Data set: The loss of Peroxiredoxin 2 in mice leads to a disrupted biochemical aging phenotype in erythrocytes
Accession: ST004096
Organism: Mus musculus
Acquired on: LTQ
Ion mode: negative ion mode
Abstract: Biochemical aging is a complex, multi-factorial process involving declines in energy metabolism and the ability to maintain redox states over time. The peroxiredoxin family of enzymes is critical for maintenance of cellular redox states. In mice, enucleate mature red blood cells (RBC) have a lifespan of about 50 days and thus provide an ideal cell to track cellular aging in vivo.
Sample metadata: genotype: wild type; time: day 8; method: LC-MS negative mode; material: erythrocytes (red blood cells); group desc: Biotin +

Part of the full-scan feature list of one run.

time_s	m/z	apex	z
319	461.2	1.1e4	-
319	412.2	1.0e4	-
319	759.7	8.4e3	-
319	176.1	8.0e3	-
319	431.4	7.7e3	-
319	408.3	7.6e3	-
319	763.0	6.6e3	-
319	429.4	1.4e4	-
319	833.4	1.4e4	-
319	420.4	1.3e4	-
319	407.2	1.3e4	-
319	448.4	1.1e4	-
319	391.0	1.0e4	-
319	341.4	1.0e4	-
319	489.4	7.8e3	-
319	550.7	6.6e3	-
319	390.2	6.3e3	-
319	120.1	6.2e3	-
319	234.2	5.3e3	-
319	533.5	4.6e3	-
320	266.4	1.1e4	-
320	449.4	1.0e4	-
320	534.2	7.3e3	-
320	858.8	4.1e3	-
320	530.4	1.5e4	-
320	290.4	1.4e4	-
320	819.5	1.4e4	-
320	520.5	1.1e4	-
320	512.0	1.0e4	-
320	231.2	1.0e4	-
320	140.3	7.3e3	-
320	602.5	6.6e3	-
320	564.2	6.5e3	-
320	768.5	6.3e3	-
320	557.9	6.0e3	-
320	485.1	6.0e3	-
320	724.6	5.6e3	-
320	894.1	5.3e3	-
320	904.4	5.1e3	-
320	484.3	5.0e3	-
320	586.5	4.6e3	-
320	820.8	4.5e3	-
320	701.5	4.4e3	-
320	538.5	4.3e3	-
320	704.4	4.0e3	-
321	393.3	1.5e4	-
321	555.5	1.3e4	-
321	635.0	1.3e4	-
321	694.3	1.1e4	-
321	606.6	1.1e4	-
321	125.2	1.0e4	-
321	882.1	9.3e3	-
321	623.8	8.7e3	-
321	522.6	8.2e3	-
321	621.7	7.3e3	-
321	488.4	6.6e3	-
321	492.5	6.6e3	-
321	537.3	6.3e3	-
321	264.3	5.6e3	-
321	665.8	3.8e3	-
321	597.7	2.9e3	-
321	454.6	1.3e4	-
321	512.4	1.0e4	-
321	529.4	1.0e4	-
321	416.1	9.4e3	-
321	853.5	8.9e3	-
321	230.2	8.8e3	-
321	478.2	8.1e3	-
321	493.5	6.5e3	-
321	901.7	5.8e3	-
321	202.2	5.8e3	-
321	583.2	5.1e3	-
321	668.4	4.7e3	-
321	689.2	4.6e3	-
321	618.4	4.4e3	-
322	155.2	1.4e4	-
322	217.2	1.4e4	-
322	294.3	1.2e4	-
322	376.2	9.8e3	-
322	487.3	9.1e3	-
322	479.5	7.4e3	-
322	608.4	5.7e3	-
322	443.9	4.3e3	-
322	886.1	2.8e3	-
322	456.2	1.5e4	-
322	622.6	1.2e4	-
322	219.2	1.1e4	-
322	433.6	6.2e3	-
322	714.4	5.3e3	-
322	348.3	5.1e3	-
322	674.3	3.9e3	-
322	632.0	8.4e3	-
322	438.5	7.9e3	-
322	414.2	5.9e3	-
322	658.7	5.8e3	-
322	208.2	4.6e3	-
322	677.8	3.5e3	-
322	693.1	3.3e3	-
323	323.3	1.4e4	-
323	265.3	9.4e3	-
